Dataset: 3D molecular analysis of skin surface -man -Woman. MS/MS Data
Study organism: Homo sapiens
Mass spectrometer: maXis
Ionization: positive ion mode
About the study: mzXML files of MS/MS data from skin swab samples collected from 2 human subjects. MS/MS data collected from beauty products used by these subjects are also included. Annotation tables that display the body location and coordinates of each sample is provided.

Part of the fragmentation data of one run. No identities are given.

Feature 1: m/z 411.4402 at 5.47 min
strong (>30%): 119.087 267.265 341.967 347.167 348.325 409.349 305.863 199.009 95.086 320.311 350.348 362.091 396.877 366.165

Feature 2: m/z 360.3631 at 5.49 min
strong (>30%): 304.980 114.090 255.230 174.898 307.874 280.995 312.152 256.236 301.135 358.202 299.949 346.967 282.702 199.068

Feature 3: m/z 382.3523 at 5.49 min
strong (>30%): 300.007 362.125 380.240 306.765 257.066 158.969 193.128 243.945 365.233 283.114 372.098 345.187 326.282 350.151

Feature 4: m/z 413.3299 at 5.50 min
strong (>30%): 411.344 410.372 330.674 356.411 248.240 393.132 223.086 264.271 266.170 226.214 273.162 303.089 352.030 369.703

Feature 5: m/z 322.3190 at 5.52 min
strong (>30%): 318.039 220.975 262.118 126.967 125.090 151.956 297.998 301.173

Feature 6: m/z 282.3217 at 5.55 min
strong (>30%): 95.086 265.006 236.063 266.296 264.273 238.192 199.880 219.209 267.167 247.243 252.269 229.952 231.281 98.064

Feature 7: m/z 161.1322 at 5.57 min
strong (>30%): 141.959 146.083 143.994 131.976 141.091 138.017 122.038 147.086 141.981
medium (5-30%): 140.117

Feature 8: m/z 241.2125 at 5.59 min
strong (>30%): 81.082 151.939 189.133 109.106 209.121 200.133 184.183 113.962 184.837
medium (5-30%): 203.991 171.096

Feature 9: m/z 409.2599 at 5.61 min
strong (>30%): 332.206 363.144 235.888 245.142 311.129 214.827 104.007 331.173 156.814 315.164 225.114 252.088 270.989 388.274

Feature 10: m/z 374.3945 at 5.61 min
strong (>30%): 255.233
medium (5-30%): 372.178 256.235 348.845 337.233 109.104 239.185 350.199 290.150 160.929 303.706 238.069 341.750 91.044

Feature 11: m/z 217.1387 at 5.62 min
strong (>30%): 215.059 135.013 196.834 146.905 146.999 111.880 172.138

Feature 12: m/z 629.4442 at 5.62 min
strong (>30%): 595.340 495.174 218.091 611.353 627.120 621.344 473.339 373.915 487.258 313.235 338.199 537.317 311.132 479.707
